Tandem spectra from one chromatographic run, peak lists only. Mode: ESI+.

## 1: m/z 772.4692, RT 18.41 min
303.213 | 0.19; 347.190 | 0.15; 435.034 | 0.38; 517.333 | 0.23; 561.370 | 0.15; 605.592 | 0.17; 649.324 | 0.38; 693.308 | 0.62; 737.293 | 1.00; 754.741 | 0.16

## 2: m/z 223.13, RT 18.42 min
144.983 | 0.09; 159.164 | 0.13; 163.158 | 0.07; 177.022 | 1.00; 181.112 | 0.18; 182.100 | 0.09; 187.078 | 0.38; 195.156 | 0.11; 205.064 | 0.90; 207.061 | 0.10

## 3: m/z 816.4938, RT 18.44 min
303.245 | 0.44; 347.374 | 0.36; 479.186 | 0.20; 517.366 | 0.50; 549.261 | 0.21; 649.494 | 0.45; 693.527 | 0.29; 723.972 | 0.27; 737.280 | 0.29; 781.069 | 1.00

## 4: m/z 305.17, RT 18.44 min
151.018 | 0.13; 190.961 | 0.09; 207.082 | 0.10; 249.018 | 0.21; 259.129 | 0.13; 263.987 | 0.11; 268.804 | 0.10; 273.262 | 0.11; 280.218 | 0.08; 287.105 | 1.00

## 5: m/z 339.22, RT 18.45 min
179.079 | 0.05; 181.044 | 0.13; 205.220 | 0.26; 265.193 | 0.06; 279.220 | 0.24; 289.090 | 0.14; 303.248 | 0.06; 307.163 | 0.27; 321.194 | 1.00; 322.328 | 0.07

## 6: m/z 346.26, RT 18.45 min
168.991 | 0.32; 187.126 | 0.31; 193.053 | 1.00; 204.999 | 0.54; 211.005 | 0.80; 223.016 | 0.96; 264.327 | 0.25; 282.732 | 0.32; 300.958 | 0.25; 328.358 | 0.40

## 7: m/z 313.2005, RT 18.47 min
169.193 | 0.06; 173.049 | 0.09; 181.203 | 0.11; 214.994 | 0.06; 235.063 | 0.06; 253.184 | 0.15; 267.216 | 0.08; 277.106 | 0.12; 281.211 | 0.11; 295.054 | 1.00

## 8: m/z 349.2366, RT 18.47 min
193.205 | 0.09; 194.976 | 0.05; 211.061 | 0.05; 213.117 | 0.07; 261.186 | 0.06; 281.138 | 0.22; 299.170 | 0.77; 313.141 | 0.15; 317.141 | 0.33; 331.193 | 1.00

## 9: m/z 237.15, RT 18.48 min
159.062 | 0.23; 160.912 | 0.11; 166.974 | 0.08; 181.109 | 0.18; 183.076 | 0.27; 195.074 | 0.27; 195.803 | 0.10; 201.011 | 0.57; 209.248 | 0.07; 219.027 | 1.00

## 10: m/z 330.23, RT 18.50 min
178.045 | 0.11; 188.979 | 0.16; 202.223 | 0.11; 229.149 | 0.17; 267.068 | 0.25; 285.253 | 0.17; 287.218 | 0.14; 289.002 | 0.23; 312.066 | 1.00; 312.924 | 0.88

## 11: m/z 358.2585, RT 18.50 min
277.180 | 0.22; 295.011 | 1.00; 312.320 | 0.02; 312.903 | 0.21; 340.310 | 0.05

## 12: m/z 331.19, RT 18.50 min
197.073 | 0.12; 211.102 | 0.19; 221.020 | 0.18; 235.050 | 0.22; 239.166 | 0.19; 271.184 | 0.14; 281.120 | 0.13; 295.191 | 0.29; 299.159 | 0.29; 313.089 | 1.00

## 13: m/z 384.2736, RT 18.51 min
251.932 | 0.30; 300.125 | 0.40; 311.153 | 0.34; 317.970 | 0.52; 322.087 | 0.61; 332.075 | 0.60; 339.147 | 1.00; 349.232 | 0.52; 350.038 | 0.35; 367.157 | 0.82

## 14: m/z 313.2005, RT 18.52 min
188.026 | 0.07; 218.212 | 0.19; 230.149 | 0.06; 236.226 | 0.06; 258.140 | 0.14; 268.046 | 0.11; 269.236 | 0.07; 278.034 | 0.15; 282.186 | 0.10; 296.155 | 1.00

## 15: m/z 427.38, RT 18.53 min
129.041 | 0.26; 251.154 | 0.24; 269.273 | 1.00; 286.872 | 0.35; 295.164 | 0.09; 302.356 | 0.13; 381.191 | 0.05; 391.146 | 0.15; 408.977 | 0.27; 410.179 | 0.05

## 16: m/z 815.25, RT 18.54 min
480.832 | 0.31; 681.263 | 0.61; 683.550 | 0.42; 684.196 | 0.09; 696.865 | 0.36; 722.304 | 0.16; 736.596 | 0.27; 765.067 | 0.57; 779.709 | 0.08; 797.217 | 1.00

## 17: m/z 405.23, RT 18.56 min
171.145 | 0.24; 207.014 | 0.62; 235.016 | 0.51; 237.086 | 0.25; 307.138 | 0.21; 331.284 | 0.48; 359.148 | 0.20; 371.214 | 0.28; 386.129 | 0.22; 387.167 | 1.00

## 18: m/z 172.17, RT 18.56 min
59.992 | 0.06; 71.961 | 0.05; 89.011 | 0.10; 89.994 | 0.08; 115.936 | 0.33; 125.925 | 0.06; 130.081 | 1.00; 130.963 | 0.07; 154.133 | 0.04; 160.160 | 0.04

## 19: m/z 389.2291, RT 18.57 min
180.220 | 0.61; 219.085 | 0.31; 220.156 | 0.46; 292.033 | 0.76; 318.985 | 0.32; 320.001 | 0.31; 327.225 | 0.27; 349.182 | 0.24; 367.062 | 0.27; 372.202 | 1.00

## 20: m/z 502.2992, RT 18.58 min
231.229 | 0.12; 323.020 | 0.25; 338.780 | 0.07; 416.057 | 0.06; 460.994 | 0.08; 466.057 | 0.09; 467.284 | 1.00; 480.731 | 0.08; 483.519 | 0.06; 484.665 | 0.26

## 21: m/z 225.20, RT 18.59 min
83.060 | 0.05; 99.940 | 1.00; 126.064 | 0.09; 143.027 | 0.06; 169.006 | 0.04; 182.880 | 0.04; 183.911 | 0.07; 193.146 | 0.05; 204.020 | 0.04; 207.006 | 0.29

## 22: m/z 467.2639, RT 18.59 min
171.081 | 0.42; 185.012 | 0.33; 213.084 | 0.85; 215.248 | 0.25; 231.210 | 0.39; 237.209 | 0.20; 303.182 | 0.24; 305.192 | 0.67; 431.261 | 0.34; 449.172 | 1.00

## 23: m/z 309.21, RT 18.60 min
179.222 | 0.02; 235.269 | 0.02; 273.072 | 0.06; 277.343 | 0.06; 291.146 | 1.00; 292.225 | 0.10

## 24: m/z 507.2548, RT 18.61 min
186.068 | 0.21; 203.002 | 0.79; 259.073 | 1.00; 304.897 | 0.34; 345.099 | 0.58; 346.209 | 0.25; 387.149 | 0.22; 439.245 | 0.17; 475.261 | 0.18; 489.212 | 0.43

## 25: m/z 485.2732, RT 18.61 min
223.089 | 0.06; 231.103 | 0.13; 270.968 | 0.09; 345.680 | 0.09; 365.344 | 0.08; 425.214 | 0.22; 446.832 | 0.07; 466.679 | 0.14; 467.218 | 1.00; 476.988 | 0.18

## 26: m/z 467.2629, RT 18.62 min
213.128 | 0.62; 214.205 | 0.20; 231.238 | 0.34; 255.053 | 0.23; 305.142 | 1.00; 306.320 | 0.21; 413.283 | 0.28; 431.177 | 0.21; 449.219 | 0.62; 450.111 | 0.25

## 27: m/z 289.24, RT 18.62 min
144.993 | 0.08; 186.944 | 0.06; 203.194 | 0.06; 215.162 | 0.10; 229.004 | 0.08; 243.097 | 0.08; 253.111 | 0.36; 257.039 | 0.08; 271.125 | 1.00; 276.885 | 0.07

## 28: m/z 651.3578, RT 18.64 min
362.823 | 0.09; 405.001 | 0.08; 463.298 | 0.12; 481.159 | 0.10; 547.161 | 0.10; 597.164 | 0.11; 598.437 | 0.10; 615.162 | 0.22; 633.181 | 1.00; 634.427 | 0.15

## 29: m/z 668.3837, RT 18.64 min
320.771 | 0.10; 327.085 | 1.00; 390.657 | 0.10; 471.317 | 0.72; 488.011 | 0.14; 488.864 | 0.92; 633.250 | 0.63; 649.802 | 0.18; 650.522 | 0.66; 651.217 | 0.15

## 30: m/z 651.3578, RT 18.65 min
328.876 | 0.43; 363.444 | 0.68; 367.069 | 0.37; 399.302 | 0.52; 433.092 | 0.29; 507.311 | 0.38; 532.979 | 0.39; 615.362 | 0.31; 634.338 | 1.00; 635.150 | 0.29

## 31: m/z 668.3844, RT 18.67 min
310.328 | 0.31; 328.130 | 0.52; 472.135 | 1.00; 489.753 | 0.55; 546.593 | 0.35; 632.978 | 0.18; 634.091 | 0.87; 650.793 | 0.23; 651.520 | 0.51; 652.149 | 0.32

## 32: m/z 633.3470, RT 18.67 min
217.179 | 0.13; 309.132 | 0.52; 325.196 | 0.17; 343.136 | 0.27; 379.248 | 0.11; 393.285 | 0.18; 417.332 | 0.52; 435.255 | 0.41; 453.248 | 1.00; 471.266 | 0.21

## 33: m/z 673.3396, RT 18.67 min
347.089 | 0.02; 365.178 | 0.05; 421.142 | 0.03; 511.258 | 1.00; 512.279 | 0.31

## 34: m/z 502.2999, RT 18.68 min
232.280 | 0.14; 323.302 | 0.11; 324.274 | 0.24; 345.222 | 0.24; 378.227 | 0.14; 439.116 | 0.11; 468.125 | 1.00; 484.919 | 0.19; 485.741 | 0.38; 493.700 | 0.20

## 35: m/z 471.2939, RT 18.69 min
217.101 | 0.15; 235.135 | 0.15; 309.199 | 1.00; 325.185 | 0.10; 343.158 | 0.22; 361.346 | 0.11; 379.211 | 0.09; 417.219 | 0.37; 435.228 | 0.28; 453.224 | 0.56

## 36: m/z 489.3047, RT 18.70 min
308.924 | 0.09; 345.338 | 1.00; 354.310 | 0.09; 417.504 | 0.09; 429.371 | 0.18; 430.393 | 0.16; 433.322 | 0.09; 453.124 | 0.14; 471.144 | 0.68; 480.333 | 0.10

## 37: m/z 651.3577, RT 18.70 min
235.123 | 0.13; 278.958 | 0.14; 329.276 | 0.10; 331.134 | 0.20; 378.084 | 0.60; 593.571 | 0.25; 608.404 | 0.26; 610.751 | 0.54; 635.223 | 1.00; 635.780 | 0.18

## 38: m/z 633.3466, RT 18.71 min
309.349 | 0.52; 310.339 | 0.33; 344.178 | 0.38; 362.263 | 0.21; 418.353 | 0.55; 436.278 | 0.36; 453.295 | 0.47; 454.153 | 1.00; 472.353 | 0.23; 616.179 | 0.14

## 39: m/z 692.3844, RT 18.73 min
322.293 | 0.30; 351.233 | 1.00; 490.055 | 0.23; 495.199 | 0.85; 523.663 | 0.35; 531.807 | 0.26; 620.365 | 0.23; 656.681 | 0.44; 673.887 | 0.77; 674.878 | 0.70

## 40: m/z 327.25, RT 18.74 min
124.840 | 0.04; 217.186 | 0.42; 233.074 | 0.04; 235.208 | 0.54; 251.025 | 0.06; 253.206 | 0.10; 255.190 | 0.04; 271.256 | 0.05; 291.226 | 0.07; 309.162 | 1.00

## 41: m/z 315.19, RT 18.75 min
161.149 | 0.09; 185.094 | 0.08; 187.020 | 0.09; 207.140 | 0.11; 241.097 | 0.14; 251.098 | 0.18; 261.203 | 0.09; 269.145 | 0.12; 279.142 | 0.22; 297.104 | 1.00

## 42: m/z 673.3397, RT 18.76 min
365.057 | 0.05; 366.013 | 0.06; 511.418 | 0.26; 512.294 | 1.00; 513.467 | 0.24; 657.460 | 0.05

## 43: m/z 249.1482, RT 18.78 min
161.040 | 0.05; 169.165 | 0.03; 171.049 | 0.04; 185.150 | 0.11; 189.014 | 0.03; 195.059 | 0.21; 203.118 | 0.07; 205.037 | 0.09; 213.059 | 0.69; 231.081 | 1.00

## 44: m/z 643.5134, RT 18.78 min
233.129 | 0.06; 325.278 | 0.11; 401.314 | 0.07; 507.259 | 0.06; 583.511 | 0.08; 588.929 | 0.12; 589.533 | 0.18; 606.722 | 0.05; 607.333 | 0.28; 625.196 | 1.00

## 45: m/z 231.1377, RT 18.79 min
129.048 | 0.06; 147.006 | 0.09; 159.187 | 0.06; 168.998 | 0.10; 171.000 | 0.26; 185.045 | 0.32; 187.001 | 0.10; 195.083 | 0.20; 203.063 | 0.23; 213.112 | 1.00

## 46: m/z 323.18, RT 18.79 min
130.984 | 0.09; 231.089 | 0.17; 249.136 | 0.26; 253.134 | 0.15; 263.118 | 0.22; 271.066 | 0.29; 288.127 | 0.14; 289.160 | 1.00; 305.099 | 0.33; 306.212 | 0.10

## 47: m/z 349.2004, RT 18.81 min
203.149 | 0.04; 239.089 | 0.05; 261.004 | 0.03; 281.198 | 0.12; 295.085 | 0.04; 299.168 | 0.11; 303.196 | 0.04; 313.037 | 0.32; 317.118 | 0.10; 331.146 | 1.00

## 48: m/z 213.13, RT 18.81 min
128.933 | 0.07; 143.045 | 0.08; 145.023 | 0.03; 153.055 | 0.08; 157.148 | 0.04; 166.921 | 0.22; 169.063 | 0.75; 171.020 | 0.31; 185.121 | 0.72; 195.047 | 1.00

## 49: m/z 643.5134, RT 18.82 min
246.066 | 0.07; 335.006 | 0.07; 471.344 | 0.14; 521.362 | 0.11; 586.538 | 0.20; 590.139 | 0.11; 607.671 | 0.08; 608.264 | 0.26; 608.919 | 0.06; 626.180 | 1.00

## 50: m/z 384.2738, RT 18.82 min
261.184 | 0.24; 272.717 | 0.21; 281.242 | 0.20; 299.295 | 0.39; 313.299 | 0.18; 321.074 | 0.97; 331.045 | 1.00; 339.014 | 0.37; 348.957 | 0.90; 366.184 | 0.29

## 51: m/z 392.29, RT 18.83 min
148.905 | 1.00; 149.980 | 0.26; 167.059 | 0.22; 168.030 | 0.17; 261.925 | 0.11; 279.067 | 0.24; 280.000 | 0.33; 356.078 | 0.07; 374.117 | 0.16; 377.217 | 0.08

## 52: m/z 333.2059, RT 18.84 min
169.158 | 0.06; 171.087 | 0.05; 203.165 | 0.08; 217.052 | 0.06; 269.282 | 0.08; 279.141 | 0.04; 287.044 | 0.22; 297.133 | 0.29; 315.200 | 1.00; 324.711 | 0.04

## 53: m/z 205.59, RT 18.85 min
145.020 | 0.14; 147.131 | 0.03; 159.137 | 0.12; 160.952 | 0.05; 163.093 | 0.04; 169.073 | 1.00; 170.880 | 0.05; 176.988 | 0.15; 184.999 | 0.04; 187.086 | 0.69

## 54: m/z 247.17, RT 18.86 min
131.075 | 0.11; 132.979 | 0.13; 145.007 | 0.48; 147.067 | 0.11; 183.063 | 0.16; 185.079 | 0.13; 187.042 | 0.34; 201.084 | 0.29; 211.094 | 0.88; 229.091 | 1.00

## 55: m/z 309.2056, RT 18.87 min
180.040 | 0.03; 236.022 | 0.03; 264.193 | 0.05; 274.112 | 0.02; 291.203 | 0.58; 292.170 | 1.00; 293.164 | 0.05

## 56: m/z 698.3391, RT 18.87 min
233.229 | 0.64; 255.306 | 0.34; 296.890 | 0.46; 345.145 | 0.26; 369.330 | 0.28; 380.843 | 0.41; 551.086 | 0.68; 627.482 | 0.33; 643.893 | 0.39; 680.378 | 1.00

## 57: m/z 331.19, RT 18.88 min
197.072 | 0.08; 211.112 | 0.07; 233.057 | 0.24; 263.004 | 0.10; 267.261 | 0.09; 271.204 | 0.10; 281.225 | 0.08; 295.193 | 0.28; 299.192 | 0.38; 313.130 | 1.00

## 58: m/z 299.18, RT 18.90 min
173.198 | 0.07; 185.125 | 0.07; 195.163 | 0.09; 199.107 | 0.09; 239.077 | 0.11; 257.101 | 0.11; 263.227 | 0.55; 267.057 | 0.08; 271.129 | 0.07; 281.193 | 1.00

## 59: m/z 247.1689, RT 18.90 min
130.985 | 0.08; 133.911 | 0.12; 144.907 | 0.22; 146.129 | 0.28; 170.022 | 0.15; 186.119 | 0.14; 188.129 | 0.17; 202.127 | 0.42; 212.135 | 1.00; 230.173 | 0.98

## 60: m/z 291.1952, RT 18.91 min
146.961 | 0.07; 149.100 | 0.09; 189.183 | 0.10; 197.070 | 0.11; 207.188 | 0.07; 230.981 | 0.16; 233.025 | 0.18; 237.210 | 0.08; 255.240 | 0.22; 273.134 | 1.00

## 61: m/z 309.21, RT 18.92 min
179.007 | 0.02; 291.183 | 1.00; 292.156 | 0.13

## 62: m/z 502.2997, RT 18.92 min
213.219 | 0.18; 231.125 | 0.31; 303.117 | 0.10; 305.137 | 0.12; 323.141 | 1.00; 339.239 | 0.20; 357.141 | 0.19; 375.282 | 0.47; 393.109 | 0.78; 467.206 | 0.96

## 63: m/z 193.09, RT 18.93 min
97.101 | 0.02; 133.064 | 0.05; 137.056 | 0.03; 147.121 | 0.03; 150.950 | 0.07; 151.816 | 1.00; 161.091 | 0.02; 165.157 | 0.04; 171.859 | 0.06; 175.126 | 0.18

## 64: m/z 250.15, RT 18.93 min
170.113 | 0.05; 186.196 | 0.08; 188.049 | 0.05; 190.049 | 0.05; 196.118 | 0.10; 206.041 | 0.14; 214.117 | 0.44; 223.021 | 0.05; 231.195 | 0.06; 232.082 | 1.00

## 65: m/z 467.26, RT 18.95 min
213.119 | 0.46; 231.132 | 0.40; 241.228 | 0.17; 269.076 | 0.16; 305.180 | 0.20; 339.132 | 0.25; 375.279 | 0.68; 431.335 | 0.32; 449.105 | 1.00; 458.031 | 0.30

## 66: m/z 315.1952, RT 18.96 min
171.197 | 0.04; 187.034 | 0.10; 203.017 | 0.05; 221.153 | 0.06; 253.185 | 0.05; 263.147 | 0.09; 271.276 | 0.06; 281.269 | 0.26; 299.093 | 1.00; 307.902 | 0.04

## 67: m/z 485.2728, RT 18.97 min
301.316 | 0.14; 304.897 | 0.16; 393.356 | 0.31; 413.024 | 0.17; 417.192 | 0.11; 421.458 | 0.14; 424.402 | 0.22; 439.092 | 0.17; 449.037 | 0.12; 467.339 | 1.00

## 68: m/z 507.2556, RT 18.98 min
209.098 | 0.53; 282.852 | 0.34; 345.179 | 0.45; 345.936 | 0.29; 439.260 | 0.22; 457.110 | 0.35; 461.525 | 0.29; 471.227 | 0.41; 484.301 | 0.26; 489.064 | 1.00

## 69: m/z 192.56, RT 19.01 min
118.923 | 0.11; 147.177 | 0.07; 149.908 | 0.09; 150.837 | 0.34; 151.904 | 1.00; 160.165 | 0.05; 165.102 | 0.04; 172.086 | 0.49; 174.148 | 0.12; 175.035 | 0.14

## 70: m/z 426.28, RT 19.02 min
293.100 | 0.50; 315.132 | 0.37; 345.063 | 0.37; 373.274 | 0.77; 385.006 | 0.51; 389.767 | 0.35; 391.351 | 0.89; 408.230 | 1.00; 417.273 | 0.72; 417.821 | 0.42

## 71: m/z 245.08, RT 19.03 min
177.075 | 0.21; 185.032 | 0.21; 186.975 | 0.59; 199.183 | 0.14; 203.069 | 0.13; 209.134 | 0.22; 216.984 | 0.30; 224.044 | 0.42; 226.119 | 0.27; 227.081 | 1.00

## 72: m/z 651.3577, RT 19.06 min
289.195 | 0.13; 321.334 | 0.11; 394.384 | 0.22; 429.063 | 0.26; 510.557 | 0.23; 578.893 | 0.24; 593.268 | 1.00; 615.385 | 0.11; 633.412 | 0.25; 634.348 | 0.16

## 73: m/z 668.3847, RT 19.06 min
235.059 | 0.22; 253.068 | 0.06; 309.189 | 0.37; 326.386 | 0.07; 327.072 | 1.00; 446.346 | 0.09; 471.389 | 0.22; 488.716 | 0.54; 633.269 | 0.37; 650.516 | 0.07

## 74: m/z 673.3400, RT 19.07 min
511.225 | 1.00; 512.407 | 0.12; 654.892 | 0.02; 655.471 | 0.03

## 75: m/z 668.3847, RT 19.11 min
235.222 | 0.63; 310.217 | 0.61; 326.850 | 0.85; 327.959 | 0.92; 447.096 | 0.71; 472.288 | 0.98; 489.884 | 1.00; 611.020 | 0.45; 634.360 | 0.40; 651.364 | 0.86

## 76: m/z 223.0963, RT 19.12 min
100.056 | 0.04; 177.003 | 0.24; 177.998 | 0.39; 178.992 | 1.00

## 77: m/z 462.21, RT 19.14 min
247.144 | 0.33; 333.799 | 0.41; 350.881 | 0.45; 358.305 | 0.34; 397.204 | 0.33; 420.962 | 0.43; 423.764 | 0.35; 439.168 | 0.50; 444.422 | 1.00; 445.337 | 0.41

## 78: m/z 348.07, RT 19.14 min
198.962 | 0.13; 213.252 | 0.11; 242.012 | 0.24; 255.183 | 0.11; 275.977 | 0.11; 279.118 | 0.15; 307.049 | 1.00; 316.286 | 0.18; 329.169 | 0.55; 330.271 | 0.26

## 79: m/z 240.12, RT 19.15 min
119.033 | 0.14; 168.074 | 0.23; 168.811 | 0.23; 183.955 | 0.17; 196.144 | 0.48; 203.879 | 0.17; 212.093 | 1.00; 221.245 | 0.17; 224.156 | 0.37; 226.234 | 0.53

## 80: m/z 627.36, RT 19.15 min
243.102 | 1.00; 297.031 | 0.83; 405.092 | 0.92; 447.296 | 0.85; 491.329 | 0.37; 534.940 | 0.37; 555.333 | 0.76; 597.128 | 0.36; 598.937 | 0.48; 609.081 | 0.77

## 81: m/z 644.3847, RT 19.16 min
293.333 | 0.24; 302.816 | 1.00; 418.931 | 0.23; 420.951 | 0.30; 446.981 | 0.36; 447.504 | 0.34; 532.213 | 0.30; 600.526 | 0.45; 609.457 | 0.26; 626.395 | 0.86

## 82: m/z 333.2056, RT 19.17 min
108.957 | 0.11; 202.196 | 0.06; 242.163 | 0.10; 252.048 | 0.06; 252.868 | 0.10; 262.278 | 0.10; 270.129 | 0.08; 280.211 | 0.31; 298.108 | 0.55; 316.187 | 1.00

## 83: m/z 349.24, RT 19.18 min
173.166 | 0.10; 183.122 | 0.08; 239.278 | 0.32; 257.180 | 0.56; 275.263 | 0.08; 281.140 | 0.08; 299.126 | 0.23; 313.188 | 0.18; 317.103 | 0.13; 331.183 | 1.00

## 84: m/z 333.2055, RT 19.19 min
183.078 | 0.10; 201.005 | 0.15; 205.036 | 0.11; 225.152 | 0.10; 251.115 | 0.10; 252.182 | 0.15; 261.170 | 0.13; 279.130 | 0.26; 297.159 | 0.60; 315.154 | 1.00

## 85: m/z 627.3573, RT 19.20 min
246.184 | 0.36; 281.229 | 0.31; 284.988 | 0.27; 406.244 | 1.00; 408.150 | 0.34; 455.299 | 0.50; 475.248 | 0.51; 570.801 | 0.39; 584.780 | 0.39; 610.008 | 0.61

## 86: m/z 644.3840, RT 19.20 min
286.303 | 0.40; 302.869 | 0.27; 315.384 | 0.20; 422.887 | 0.24; 465.923 | 0.17; 608.948 | 0.44; 609.933 | 0.23; 610.541 | 0.27; 626.952 | 1.00; 627.760 | 0.52

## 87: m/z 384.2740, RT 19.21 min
131.032 | 0.12; 186.990 | 0.10; 263.162 | 0.27; 281.301 | 0.36; 299.161 | 0.53; 303.154 | 0.11; 313.369 | 0.55; 321.295 | 0.12; 331.190 | 1.00; 366.176 | 0.17

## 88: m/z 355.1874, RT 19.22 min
189.054 | 0.37; 245.228 | 0.15; 253.257 | 0.07; 273.100 | 0.10; 277.303 | 0.04; 313.368 | 0.10; 319.372 | 0.11; 336.181 | 0.14; 337.098 | 1.00; 345.677 | 0.06

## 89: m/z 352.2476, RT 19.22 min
209.182 | 0.03; 227.271 | 0.05; 245.224 | 0.07; 263.161 | 0.09; 281.217 | 0.13; 299.153 | 0.46; 307.125 | 0.11; 317.128 | 1.00; 334.167 | 0.03; 335.199 | 0.20

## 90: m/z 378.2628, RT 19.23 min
211.013 | 0.08; 252.729 | 0.07; 289.086 | 0.10; 297.122 | 0.08; 315.268 | 0.27; 316.937 | 0.18; 333.096 | 1.00; 343.134 | 0.10; 360.180 | 0.13; 361.160 | 0.58

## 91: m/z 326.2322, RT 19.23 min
179.152 | 0.22; 233.012 | 0.23; 234.204 | 0.44; 255.188 | 0.36; 269.175 | 0.35; 270.123 | 0.77; 273.087 | 0.68; 290.974 | 1.00; 308.135 | 0.76; 309.166 | 0.32

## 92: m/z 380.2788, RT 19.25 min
146.114 | 0.11; 251.115 | 0.07; 263.285 | 0.07; 299.252 | 0.60; 317.169 | 1.00; 334.944 | 0.10; 338.065 | 0.09; 349.235 | 0.08; 362.084 | 0.35; 363.252 | 0.09

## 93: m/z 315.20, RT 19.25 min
118.937 | 0.08; 183.027 | 0.08; 185.064 | 0.16; 201.129 | 0.10; 241.100 | 0.15; 243.167 | 0.09; 261.153 | 0.09; 269.069 | 0.08; 279.229 | 0.20; 297.119 | 1.00

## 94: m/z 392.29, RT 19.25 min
148.949 | 1.00; 149.996 | 0.44; 166.954 | 0.19; 167.853 | 0.08; 261.906 | 0.23; 278.882 | 0.13; 280.050 | 0.30; 313.192 | 0.08; 339.279 | 0.05; 373.991 | 0.13

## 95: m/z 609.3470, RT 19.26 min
261.105 | 0.11; 285.308 | 1.00; 331.020 | 0.14; 357.413 | 0.09; 370.999 | 0.18; 411.218 | 0.23; 429.281 | 0.88; 464.545 | 0.15; 562.901 | 0.10; 591.146 | 0.32

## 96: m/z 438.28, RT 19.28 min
150.969 | 0.08; 165.011 | 0.15; 182.958 | 0.10; 293.173 | 0.07; 311.106 | 0.35; 329.171 | 0.15; 343.232 | 0.48; 361.141 | 0.33; 375.095 | 1.00; 393.020 | 0.26

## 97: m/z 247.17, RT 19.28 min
118.892 | 0.07; 128.969 | 0.06; 131.028 | 0.14; 133.075 | 0.17; 145.060 | 0.36; 185.099 | 0.09; 187.152 | 0.20; 201.069 | 0.30; 211.097 | 0.51; 229.090 | 1.00

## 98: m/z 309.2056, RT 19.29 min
151.020 | 0.04; 151.972 | 0.03; 291.192 | 0.44; 292.201 | 1.00; 293.113 | 0.02

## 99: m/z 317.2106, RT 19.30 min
187.061 | 0.10; 205.052 | 0.08; 229.144 | 0.05; 239.182 | 0.05; 253.126 | 0.08; 257.103 | 0.05; 263.081 | 0.08; 271.226 | 0.04; 281.137 | 0.31; 299.139 | 1.00

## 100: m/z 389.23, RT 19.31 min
123.136 | 0.09; 185.099 | 0.17; 239.132 | 0.36; 313.343 | 0.16; 319.110 | 0.13; 325.057 | 0.09; 339.303 | 0.10; 351.318 | 0.09; 357.415 | 0.15; 371.223 | 1.00

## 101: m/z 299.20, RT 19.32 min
171.120 | 0.11; 185.009 | 0.09; 229.082 | 0.12; 239.168 | 0.15; 243.239 | 0.11; 253.213 | 0.13; 263.202 | 0.36; 271.144 | 0.17; 281.146 | 1.00; 284.047 | 0.15

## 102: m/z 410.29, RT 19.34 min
271.332 | 0.75; 284.924 | 0.58; 299.367 | 0.63; 325.310 | 0.81; 329.155 | 0.58; 343.077 | 0.44; 374.150 | 0.54; 374.962 | 0.45; 392.198 | 0.55; 393.018 | 1.00

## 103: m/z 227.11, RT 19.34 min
100.039 | 0.10; 152.837 | 0.11; 155.027 | 0.10; 158.971 | 0.12; 171.052 | 0.17; 185.145 | 0.10; 186.171 | 0.11; 191.151 | 0.15; 194.864 | 0.13; 209.017 | 1.00

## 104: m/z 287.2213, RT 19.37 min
139.060 | 0.02; 141.079 | 0.12; 158.877 | 0.24; 172.898 | 0.02; 251.023 | 0.23; 269.105 | 1.00

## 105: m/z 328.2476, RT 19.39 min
114.034 | 0.18; 155.960 | 0.17; 205.243 | 0.08; 215.205 | 0.06; 233.166 | 0.48; 250.186 | 0.10; 251.146 | 0.23; 268.222 | 0.40; 292.142 | 0.29; 310.198 | 1.00

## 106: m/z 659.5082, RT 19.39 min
369.284 | 0.18; 371.227 | 0.38; 373.231 | 0.22; 463.015 | 0.19; 587.199 | 0.15; 601.688 | 0.28; 613.201 | 0.15; 623.168 | 0.16; 640.971 | 1.00; 641.554 | 0.33

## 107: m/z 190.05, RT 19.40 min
133.996 | 0.06; 144.072 | 0.03; 144.926 | 0.03; 147.125 | 0.06; 147.976 | 0.06; 148.930 | 1.00; 162.096 | 0.11; 168.834 | 0.17; 171.151 | 0.07; 181.145 | 0.04

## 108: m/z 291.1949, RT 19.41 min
149.045 | 0.15; 151.022 | 0.08; 162.975 | 0.09; 176.934 | 0.11; 194.976 | 0.10; 231.175 | 0.11; 249.139 | 0.12; 255.206 | 0.19; 263.165 | 0.16; 273.154 | 1.00

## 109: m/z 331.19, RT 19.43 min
187.197 | 0.11; 219.176 | 0.19; 233.131 | 0.25; 239.074 | 0.09; 249.047 | 0.17; 263.292 | 0.11; 281.148 | 0.40; 295.185 | 0.40; 299.101 | 0.44; 313.073 | 1.00

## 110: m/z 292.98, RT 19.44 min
213.172 | 0.05; 219.156 | 0.41; 220.267 | 0.06; 247.140 | 0.07; 250.252 | 0.05; 251.012 | 1.00; 251.934 | 0.09; 260.993 | 0.06; 274.086 | 0.30; 275.145 | 0.53

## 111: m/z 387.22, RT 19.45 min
183.100 | 0.70; 185.071 | 0.41; 223.066 | 0.46; 229.045 | 0.43; 239.095 | 0.58; 249.097 | 0.57; 277.121 | 0.43; 295.176 | 0.91; 313.307 | 0.47; 369.156 | 1.00

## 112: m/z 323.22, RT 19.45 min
112.953 | 0.03; 179.024 | 1.00; 189.216 | 0.03; 213.138 | 0.05; 231.221 | 0.11; 249.131 | 0.67; 267.174 | 0.07; 268.217 | 0.03; 291.111 | 0.11; 305.124 | 0.12

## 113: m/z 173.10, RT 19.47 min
66.887 | 0.09; 94.961 | 0.61; 129.046 | 0.10; 130.058 | 0.07; 131.033 | 0.14; 131.917 | 0.40; 143.073 | 0.26; 145.004 | 1.00; 155.022 | 0.25; 158.128 | 0.06

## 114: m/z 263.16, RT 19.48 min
146.993 | 0.08; 149.075 | 0.09; 159.015 | 0.13; 161.082 | 0.11; 177.060 | 0.15; 179.091 | 0.12; 199.118 | 0.08; 217.050 | 0.08; 227.075 | 0.40; 245.144 | 1.00

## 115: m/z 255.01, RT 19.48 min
87.876 | 1.00; 130.018 | 0.02; 181.026 | 0.02; 195.190 | 0.04; 211.086 | 0.03; 212.148 | 0.05; 213.114 | 0.11; 227.068 | 0.03; 233.896 | 0.04; 237.165 | 0.23

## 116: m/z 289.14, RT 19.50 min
135.093 | 0.10; 197.163 | 0.09; 214.221 | 0.10; 229.262 | 0.18; 233.213 | 0.09; 243.272 | 0.08; 247.262 | 0.26; 253.176 | 0.13; 261.160 | 0.15; 271.140 | 1.00

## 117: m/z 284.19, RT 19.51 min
100.091 | 0.07; 210.931 | 0.06; 225.153 | 0.06; 234.198 | 0.12; 243.035 | 0.12; 248.084 | 0.13; 251.188 | 0.18; 252.115 | 0.47; 266.094 | 0.79; 266.954 | 1.00

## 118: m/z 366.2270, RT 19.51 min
215.172 | 0.46; 275.968 | 0.39; 281.257 | 0.28; 299.277 | 0.57; 308.789 | 0.28; 315.035 | 0.36; 320.070 | 0.28; 324.754 | 0.30; 331.187 | 0.65; 349.112 | 1.00

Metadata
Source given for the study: sea water
Instrument: TSQ Vantage (Thermo Scientific)
Sample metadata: setting: coastal bay, surface water; method: reverse phase LC, TSQ Vantage SRM, ESI; material: surface seawater
Study: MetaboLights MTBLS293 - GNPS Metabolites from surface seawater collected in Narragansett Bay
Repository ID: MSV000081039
